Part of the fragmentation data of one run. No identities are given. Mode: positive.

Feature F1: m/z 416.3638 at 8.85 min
M/Z	Abund
123.080	0.04
150.065	0.07
151.074	0.70
152.079	0.08
177.089	0.07
191.106	0.15
205.122	0.05
416.364	1.00

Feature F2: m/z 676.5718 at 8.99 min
M/Z	Abund
199.131	0.05
199.170	0.12
227.200	0.99
228.204	0.14
255.232	0.44
256.237	0.07
283.263	1.00
284.266	0.17
311.295	0.14
676.575	0.20

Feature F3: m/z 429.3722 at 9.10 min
M/Z	Abund
121.064	0.07
135.079	0.06
136.086	0.06
137.095	0.09
149.096	0.09
163.111	0.11
164.082	0.11
165.090	1.00
166.094	0.09
177.090	0.08
191.105	0.05
205.121	0.09
219.136	0.05
429.374	0.79

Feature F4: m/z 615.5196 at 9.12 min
M/Z	Abund
227.200	0.97
228.204	0.13
255.232	0.69
256.235	0.09
283.262	1.00
284.267	0.14

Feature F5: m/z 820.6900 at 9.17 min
M/Z	Abund
227.202	0.06
255.231	0.36
256.233	0.07
283.261	0.09
284.266	0.02
309.278	0.16
310.281	0.05
311.289	0.07
818.672	0.15
820.686	1.00

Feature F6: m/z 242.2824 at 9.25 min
M/Z	Abund
242.180	0.16
242.286	1.00

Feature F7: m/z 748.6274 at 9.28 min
M/Z	Abund
227.200	0.44
228.206	0.05
255.230	0.89
256.233	0.13
283.262	1.00
284.264	0.17
311.293	0.47
312.295	0.11
745.504	0.04
748.627	0.45

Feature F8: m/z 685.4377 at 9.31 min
M/Z	Abund
89.058	0.01
132.075	0.02
204.100	0.01
251.042	0.03
255.223	0.03
311.282	0.02
495.265	0.03
496.262	0.05
497.271	0.03
609.339	0.01
664.443	0.02
665.449	0.02
682.439	0.02
685.437	1.00

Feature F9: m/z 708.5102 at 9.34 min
M/Z	Abund
251.046	0.13
327.076	0.21
328.081	0.10
383.140	0.31
439.202	0.39
440.209	0.15
495.264	0.73
496.271	0.28
551.327	0.27
607.392	0.26
663.450	1.00
664.457	0.44
665.457	0.13
708.500	0.11

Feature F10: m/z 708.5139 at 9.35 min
M/Z	Abund
251.047	0.18
327.076	0.28
383.137	0.13
439.201	0.40
440.210	0.07
441.205	0.07
495.266	1.00
496.273	0.27
551.329	0.20
607.389	0.16
663.454	0.88
664.456	0.48
665.460	0.10
708.514	0.17

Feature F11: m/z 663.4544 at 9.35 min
M/Z	Abund
251.046	0.30
327.078	0.49
328.080	0.10
383.141	0.55
384.145	0.12
439.203	1.00
440.206	0.27
495.265	0.99
496.269	0.28
551.329	0.27
552.335	0.11
607.390	0.65
608.394	0.26
663.454	0.82

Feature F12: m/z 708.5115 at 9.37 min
M/Z	Abund
199.141	0.11
251.051	0.34
327.078	0.68
328.080	0.17
383.136	0.42
439.206	0.65
495.268	0.88
496.263	0.38
551.331	0.39
607.397	0.33
608.402	0.30
663.456	1.00
664.458	0.49
708.509	0.42

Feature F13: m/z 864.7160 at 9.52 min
M/Z	Abund
255.233	0.09
283.262	1.00
284.267	0.14
311.293	0.07
864.714	0.30

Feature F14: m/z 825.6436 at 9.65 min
M/Z	Abund
283.262	0.02
284.264	0.02
821.689	0.01
822.696	0.01
825.645	1.00

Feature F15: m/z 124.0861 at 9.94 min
M/Z	Abund
84.081	0.12
124.086	1.00

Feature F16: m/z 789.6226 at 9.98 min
M/Z	Abund
227.197	0.01
283.261	0.02
309.278	0.03
310.285	0.01
313.201	0.01
507.368	0.01
786.686	0.01
787.709	0.01
789.621	1.00

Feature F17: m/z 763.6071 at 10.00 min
M/Z	Abund
283.264	0.03
284.258	0.01
309.279	0.25
310.280	0.03
760.663	0.03
761.661	0.01
763.606	1.00

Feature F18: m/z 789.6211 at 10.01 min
M/Z	Abund
175.128	0.01
309.275	0.03
310.278	0.02
507.361	0.01
786.601	0.01
786.686	0.02
789.621	1.00

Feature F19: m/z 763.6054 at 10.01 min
M/Z	Abund
283.264	0.02
309.278	0.27
310.285	0.03
311.292	0.01
760.669	0.02
761.681	0.02
763.607	1.00

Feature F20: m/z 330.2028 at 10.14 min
M/Z	Abund
124.088	0.52
125.088	0.10
148.084	0.16
157.059	0.09
165.111	0.68
207.122	1.00
208.129	0.10
209.129	0.10
218.870	0.10
232.121	0.09
263.992	0.12
279.096	0.09
291.877	0.10
323.921	0.12

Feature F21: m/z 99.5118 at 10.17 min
M/Z	Abund
87.003	0.16
88.004	0.08
88.024	0.08
92.950	0.07
93.952	0.05
96.010	0.10
97.009	1.00
98.006	0.08

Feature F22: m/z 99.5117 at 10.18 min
M/Z	Abund
78.998	0.08
87.005	0.09
88.005	0.15
89.002	0.08
96.009	0.07
97.009	1.00
98.006	0.07

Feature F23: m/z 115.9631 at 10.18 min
M/Z	Abund
74.937	0.69
92.947	0.56
101.014	0.03
102.941	0.06
110.958	0.25
113.033	0.03
115.964	1.00

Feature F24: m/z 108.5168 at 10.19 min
M/Z	Abund
82.927	0.12
85.007	0.22
87.001	0.16
87.982	0.22
88.001	0.12
89.950	0.16
92.946	0.14
93.955	0.10
97.008	1.00
97.091	0.16
97.943	0.13
98.015	0.62
98.953	0.41
106.017	0.24

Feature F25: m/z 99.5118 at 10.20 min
M/Z	Abund
78.997	0.05
87.003	0.08
88.004	0.27
92.948	0.08
96.007	0.20
97.009	1.00
98.006	0.14

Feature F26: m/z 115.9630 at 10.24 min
M/Z	Abund
74.936	0.45
86.942	0.03
90.947	0.05
92.000	0.09
92.947	0.68
93.001	0.08
101.005	0.09
102.943	0.11
110.957	0.24
115.963	1.00

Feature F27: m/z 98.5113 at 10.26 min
M/Z	Abund
86.007	0.06
87.004	0.67
88.004	0.07
95.009	0.09
96.009	1.00
97.008	0.13

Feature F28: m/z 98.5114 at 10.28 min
M/Z	Abund
77.996	0.04
86.005	0.17
87.004	0.75
95.014	0.10
96.009	1.00

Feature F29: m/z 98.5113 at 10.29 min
M/Z	Abund
86.007	0.07
87.004	0.45
95.010	0.12
96.009	1.00

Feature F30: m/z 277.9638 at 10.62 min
M/Z	Abund
168.922	0.22
169.930	0.42
180.882	0.10
185.927	0.26
201.923	0.23
203.937	0.31
204.946	0.19
213.924	1.00
214.918	0.13
219.933	0.14
226.894	0.11
231.931	0.61
236.930	0.17
254.947	0.27

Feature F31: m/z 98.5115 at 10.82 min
M/Z	Abund
77.996	0.10
87.003	0.95
87.076	0.14
90.947	0.25
95.011	0.28
96.009	1.00
96.099	0.12

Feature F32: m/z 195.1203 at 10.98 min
M/Z	Abund
83.085	0.38
89.057	0.35
124.980	0.54
133.020	0.25
135.042	1.00
150.923	0.42
163.946	0.73
170.986	0.14
171.953	0.32
195.120	0.36

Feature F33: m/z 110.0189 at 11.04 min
M/Z	Abund
86.003	0.12
87.005	1.00
89.948	0.06
95.012	0.15
96.009	0.91
105.116	0.05

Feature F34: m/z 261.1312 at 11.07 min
M/Z	Abund
89.059	0.09
100.894	0.07
125.962	0.07
171.942	0.04
190.862	0.06
216.002	0.05
243.896	0.10
253.887	0.08
254.958	0.05
255.917	0.11
258.865	0.04
259.105	0.07
259.157	0.08
261.129	1.00

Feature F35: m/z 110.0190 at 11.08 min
M/Z	Abund
86.006	0.22
87.004	0.80
96.010	1.00
98.013	0.24
99.014	0.47
103.993	0.23
105.014	0.66
106.012	0.25

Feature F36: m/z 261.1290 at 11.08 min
M/Z	Abund
81.069	0.11
83.087	0.09
166.944	0.11
175.981	0.10
184.927	0.04
193.014	0.09
204.955	0.08
213.888	0.07
236.948	0.15
237.933	0.05
255.891	0.09
261.129	1.00

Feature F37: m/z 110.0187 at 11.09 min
M/Z	Abund
87.004	1.00
87.103	0.07
95.011	0.11
96.009	0.47
97.014	0.06
98.011	0.05
99.014	0.14
104.017	0.06
105.011	0.06
106.013	0.06

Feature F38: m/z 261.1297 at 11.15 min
M/Z	Abund
124.083	0.13
160.012	0.12
170.001	0.08
183.997	0.09
200.200	0.09
210.022	0.13
221.900	0.20
237.948	0.13
249.944	0.20
255.922	0.08
261.130	1.00

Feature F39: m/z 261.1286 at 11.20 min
M/Z	Abund
118.942	0.07
145.063	0.10
146.002	0.08
168.925	0.17
185.129	0.08
212.006	0.07
214.221	0.10
219.152	0.10
230.246	0.07
237.949	0.07
250.913	0.14
254.885	0.08
261.128	1.00

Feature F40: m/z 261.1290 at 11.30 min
M/Z	Abund
124.094	0.08
148.952	0.07
165.996	0.09
190.950	0.05
243.002	0.07
249.906	0.07
254.894	0.07
261.131	1.00

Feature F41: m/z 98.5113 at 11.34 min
M/Z	Abund
86.006	0.13
87.004	1.00
90.948	0.14
95.013	0.25
96.009	0.60

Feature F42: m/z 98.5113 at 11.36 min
M/Z	Abund
86.007	0.51
87.004	0.19
88.006	0.17
90.946	0.16
95.008	0.07
96.009	1.00

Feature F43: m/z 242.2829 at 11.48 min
M/Z	Abund
85.100	0.36
148.985	0.16
240.763	0.16
242.286	1.00

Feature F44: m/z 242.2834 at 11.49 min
M/Z	Abund
177.132	0.11
191.969	0.08
205.049	0.04
223.025	0.06
229.010	0.03
231.138	0.03
242.284	1.00

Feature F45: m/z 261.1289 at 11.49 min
M/Z	Abund
155.967	0.12
160.067	0.10
189.160	0.08
229.142	0.10
259.123	0.10
261.130	1.00

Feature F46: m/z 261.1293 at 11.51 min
M/Z	Abund
137.094	0.15
181.159	0.06
201.123	0.08
202.212	0.13
259.105	0.09
261.130	1.00

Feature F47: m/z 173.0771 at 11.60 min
M/Z	Abund
131.930	0.08
137.089	0.10
148.980	0.12
149.944	0.10
173.078	1.00

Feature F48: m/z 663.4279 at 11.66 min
M/Z	Abund
83.083	0.02
89.059	0.04
90.947	0.02
91.055	0.01
113.129	0.01
149.128	0.02
228.204	0.02
290.079	0.01
385.245	0.02
415.251	0.03
497.232	0.03
498.242	0.02
661.448	0.02
663.426	1.00

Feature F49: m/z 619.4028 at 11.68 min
M/Z	Abund
93.069	0.05
147.118	0.05
149.135	0.03
239.149	0.05
241.946	0.03
245.937	0.03
349.956	0.03
371.220	0.08
372.236	0.06
419.227	0.04
453.215	0.14
482.329	0.02
617.436	0.04
619.404	1.00

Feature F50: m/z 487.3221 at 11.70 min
M/Z	Abund
89.058	0.05
141.162	0.06
157.060	0.04
213.189	0.05
222.038	0.06
248.932	0.05
250.963	0.05
261.136	0.06
321.133	0.07
322.135	0.08
337.121	0.06
338.193	0.06
361.050	0.06
487.326	1.00

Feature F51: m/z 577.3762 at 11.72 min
M/Z	Abund
79.053	0.10
99.117	0.06
107.087	0.07
117.090	0.12
118.093	0.07
147.120	0.06
170.196	0.06
409.186	0.99
410.189	0.10
411.191	0.06
521.304	0.06
536.220	0.06
575.376	0.49
577.374	1.00

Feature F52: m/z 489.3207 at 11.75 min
M/Z	Abund
81.068	0.16
105.071	0.05
109.102	0.06
144.985	0.08
196.990	0.07
258.030	0.08
289.178	0.05
321.135	0.35
323.131	0.10
423.795	0.08
487.323	0.24
487.364	0.29
487.794	0.05
489.321	1.00

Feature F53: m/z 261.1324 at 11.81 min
M/Z	Abund
198.092	0.08
206.191	0.11
221.896	0.21
230.149	0.10
250.853	0.18
261.132	1.00

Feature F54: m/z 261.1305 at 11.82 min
M/Z	Abund
83.086	0.14
159.089	0.09
165.123	0.11
170.064	0.15
201.783	0.05
261.131	1.00

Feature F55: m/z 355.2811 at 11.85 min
M/Z	Abund
94.073	0.06
95.081	0.07
123.106	0.08
125.093	0.04
131.088	0.08
135.110	0.08
149.022	0.09
161.125	0.07
193.176	0.07
257.802	0.05
287.132	0.07
331.275	0.08
336.297	0.05
355.282	1.00

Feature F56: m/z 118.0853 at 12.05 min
M/Z	Abund
85.942	0.12
118.084	1.00

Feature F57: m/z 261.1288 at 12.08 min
M/Z	Abund
111.114	0.11
244.167	0.06
254.890	0.07
258.750	0.04
261.131	1.00

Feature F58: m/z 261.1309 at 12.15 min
M/Z	Abund
201.043	0.08
203.072	0.05
228.019	0.12
249.905	0.02
259.101	0.06
261.129	1.00

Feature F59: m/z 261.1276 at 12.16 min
M/Z	Abund
98.058	0.08
109.102	0.07
160.051	0.06
176.115	0.07
190.990	0.07
193.083	0.02
254.897	0.04
259.192	0.06
261.129	1.00

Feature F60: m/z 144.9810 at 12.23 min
M/Z	Abund
81.033	0.04
85.035	0.05
121.965	1.00
131.960	0.13
144.980	0.21

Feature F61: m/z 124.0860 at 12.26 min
M/Z	Abund
123.090	0.15
123.962	0.19
124.042	0.03
124.086	1.00

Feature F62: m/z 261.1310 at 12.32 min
M/Z	Abund
153.005	0.11
213.240	0.06
218.932	0.11
261.128	1.00

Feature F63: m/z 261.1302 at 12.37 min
M/Z	Abund
90.975	0.08
107.944	0.08
251.194	0.14
253.979	0.06
261.130	1.00

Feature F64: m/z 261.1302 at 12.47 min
M/Z	Abund
163.111	0.16
192.865	0.12
209.911	0.09
226.894	0.18
259.107	0.13
261.127	1.00

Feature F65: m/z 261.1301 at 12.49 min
M/Z	Abund
191.881	0.06
202.055	0.11
208.876	0.05
226.890	0.07
231.900	0.07
259.115	0.07
261.129	1.00

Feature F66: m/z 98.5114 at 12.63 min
M/Z	Abund
86.007	0.19
87.004	0.36
95.008	0.32
96.009	1.00

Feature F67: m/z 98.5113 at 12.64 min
M/Z	Abund
87.002	0.66
95.008	0.16
96.009	1.00
97.008	0.11

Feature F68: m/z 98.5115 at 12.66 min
M/Z	Abund
77.998	0.11
86.006	0.08
87.004	0.62
93.010	0.07
95.970	0.07
96.009	1.00

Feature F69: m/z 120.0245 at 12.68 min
M/Z	Abund
76.926	0.53
94.943	0.53
96.938	0.79
97.011	1.00
98.873	0.60
117.022	0.79

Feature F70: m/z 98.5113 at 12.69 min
M/Z	Abund
77.995	0.05
84.000	0.04
86.005	0.13
87.003	0.96
87.079	0.07
92.960	0.06
93.007	0.06
95.010	0.04
96.009	1.00
97.008	0.82

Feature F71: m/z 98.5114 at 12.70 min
M/Z	Abund
79.015	0.06
86.005	0.04
87.004	1.00
87.940	0.06
88.002	0.22
90.944	0.05
96.009	0.67
97.009	0.39

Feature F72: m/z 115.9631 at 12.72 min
M/Z	Abund
74.937	0.48
90.948	0.09
91.964	0.05
92.947	0.71
93.001	0.03
102.000	0.04
102.943	0.11
110.957	0.20
115.962	1.00

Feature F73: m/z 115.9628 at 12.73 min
M/Z	Abund
74.938	0.27
87.972	0.03
90.947	0.08
91.997	0.04
92.920	0.02
92.947	0.52
101.007	0.02
102.942	0.06
110.958	0.15
115.962	1.00

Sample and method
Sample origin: Homo sapiens
MS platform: maXis
Run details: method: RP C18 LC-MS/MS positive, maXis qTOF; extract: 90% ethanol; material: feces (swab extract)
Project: AMG 500 antibiotics 09222016
